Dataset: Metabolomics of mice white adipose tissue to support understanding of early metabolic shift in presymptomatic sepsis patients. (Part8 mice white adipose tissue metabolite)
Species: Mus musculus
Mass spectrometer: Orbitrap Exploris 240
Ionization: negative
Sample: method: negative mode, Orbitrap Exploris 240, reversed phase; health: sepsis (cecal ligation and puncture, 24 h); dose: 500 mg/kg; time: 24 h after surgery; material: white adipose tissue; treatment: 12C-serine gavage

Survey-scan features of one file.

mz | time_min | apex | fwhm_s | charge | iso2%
222.950 | 6.06 | 3.5e4 | 14 | - | -
226.900 | 6.07 | 6.6e4 | 100 | - | -
171.012 | 6.10 | 1.0e5 | 4 | - | -
285.853 | 6.10 | 5.5e4 | 54 | - | -
119.908 | 6.11 | 1.2e5 | 6 | - | -
165.844 | 6.11 | 8.3e4 | 79 | - | -
101.934 | 6.11 | 5.9e4 | 5 | - | -
163.897 | 6.11 | 4.8e4 | 6 | - | -
142.914 | 6.11 | 4.2e4 | 8 | - | -
134.895 | 6.11 | 4.0e4 | 9 | - | -
157.863 | 6.11 | 3.9e4 | 35 | - | -
169.907 | 6.11 | 3.6e4 | 32 | - | -
115.921 | 6.11 | 3.4e4 | 8 | - | -
130.936 | 6.11 | 3.3e4 | 12 | - | -
285.909 | 6.12 | 4.5e4 | 74 | - | -
421.797 | 6.12 | 2.8e4 | 18 | - | -
212.882 | 6.13 | 4.2e4 | 101 | - | -
267.848 | 6.14 | 5.2e4 | 57 | - | -
141.868 | 6.15 | 6.2e4 | 84 | - | -
265.877 | 6.15 | 4.2e4 | 76 | - | -
316.801 | 6.17 | 1.1e5 | 78 | - | -
227.879 | 6.17 | 2.8e4 | 62 | - | -
145.051 | 6.18 | 4.9e4 | 5 | - | -
117.056 | 6.19 | 8.2e4 | 3 | - | -
238.858 | 6.20 | 1.1e5 | 83 | - | -
243.033 | 6.20 | 3.4e4 | 3 | - | -
274.960 | 6.21 | 3.0e4 | 99 | - | -
172.830 | 6.22 | 1.0e5 | 75 | - | -
129.056 | 6.22 | 5.3e4 | 5 | - | -
318.798 | 6.23 | 7.1e4 | 68 | - | -
240.855 | 6.23 | 7.0e4 | 68 | - | -
340.836 | 6.24 | 3.7e4 | 86 | - | -
242.852 | 6.27 | 5.5e4 | 84 | - | -
214.880 | 6.27 | 3.9e4 | 68 | - | -
195.855 | 6.28 | 2.9e4 | 69 | - | -
283.856 | 6.29 | 7.0e4 | 36 | - | -
295.881 | 6.29 | 4.5e4 | 16 | - | -
130.936 | 6.29 | 2.8e4 | 7 | - | -
291.885 | 6.30 | 1.4e5 | 3 | - | -
293.884 | 6.30 | 1.3e5 | 7 | - | -
303.912 | 6.30 | 1.3e5 | 5 | - | -
282.989 | 6.30 | 6.8e4 | 3 | - | -
302.913 | 6.31 | 4.3e4 | 3 | - | -
165.019 | 6.36 | 6.6e4 | 5 | - | -
136.872 | 6.36 | 5.3e4 | 48 | - | -
219.951 | 6.36 | 3.4e4 | 46 | - | -
121.029 | 6.37 | 4.1e4 | 5 | - | -
191.855 | 6.38 | 3.2e4 | 59 | - | -
174.829 | 6.40 | 5.4e4 | 59 | - | -
213.873 | 6.43 | 9.6e4 | 95 | - | -
133.907 | 6.44 | 1.0e5 | 101 | - | -
171.879 | 6.44 | 4.6e4 | 53 | - | -
136.902 | 6.44 | 3.7e4 | 15 | - | -
228.908 | 6.44 | 3.4e4 | 55 | - | -
227.902 | 6.44 | 3.2e4 | 24 | - | -
271.835 | 6.44 | 2.8e4 | 33 | - | -
121.904 | 6.44 | 2.8e4 | 3 | - | -
679.705 | 6.44 | 2.8e4 | 35 | - | -
252.916 | 6.45 | 8.1e4 | 62 | - | -
91.912 | 6.45 | 8.0e4 | 101 | - | -
496.790 | 6.45 | 4.0e4 | 5 | - | -
262.858 | 6.45 | 4.0e4 | 12 | - | -
146.935 | 6.45 | 3.7e4 | 27 | - | -
330.827 | 6.45 | 2.9e4 | 12 | - | -
213.964 | 6.47 | 1.0e5 | 4 | - | -
210.885 | 6.47 | 5.2e4 | 103 | - | -
554.720 | 6.48 | 7.7e4 | 170 | - | -
269.975 | 6.49 | 7.3e4 | 3 | - | -
180.862 | 6.49 | 3.5e4 | 33 | - | -
159.878 | 6.49 | 3.2e4 | 81 | - | -
305.952 | 6.49 | 2.7e4 | 3 | - | -
297.827 | 6.50 | 8.5e4 | 98 | - | -
223.840 | 6.50 | 4.6e4 | 69 | - | -
271.166 | 6.52 | 5.1e4 | 3 | - | -
257.049 | 6.53 | 5.2e4 | 3 | - | -
176.979 | 6.54 | 3.1e4 | 74 | - | -
185.875 | 6.56 | 6.4e4 | 80 | - | -
154.974 | 6.57 | 4.0e4 | 85 | - | -
408.789 | 6.57 | 3.7e4 | 47 | - | -
228.846 | 6.58 | 1.3e5 | 94 | - | -
269.877 | 6.61 | 4.1e4 | 46 | - | -
279.905 | 6.62 | 1.1e5 | 56 | - | -
525.808 | 6.62 | 3.6e4 | 18 | - | -
165.933 | 6.62 | 3.2e4 | 37 | - | -
157.899 | 6.63 | 1.3e5 | 74 | - | -
126.874 | 6.63 | 4.0e4 | 47 | - | -
174.908 | 6.63 | 3.3e4 | 42 | - | -
293.897 | 6.63 | 3.1e4 | 7 | - | -
150.876 | 6.64 | 7.9e4 | 64 | - | -
122.894 | 6.64 | 6.6e4 | 89 | - | -
313.955 | 6.64 | 3.2e4 | 7 | - | -
303.926 | 6.64 | 3.1e4 | 9 | - | -
472.761 | 6.64 | 2.9e4 | 62 | - | -
159.887 | 6.64 | 2.8e4 | 66 | - | -
159.066 | 6.66 | 5.4e4 | 3 | - | -
180.879 | 6.66 | 3.6e4 | 48 | - | -
224.909 | 6.66 | 3.1e4 | 51 | - | -
281.863 | 6.67 | 2.8e4 | 34 | - | -
191.843 | 6.69 | 3.8e4 | 61 | - | -
195.904 | 6.69 | 3.7e4 | 52 | - | -
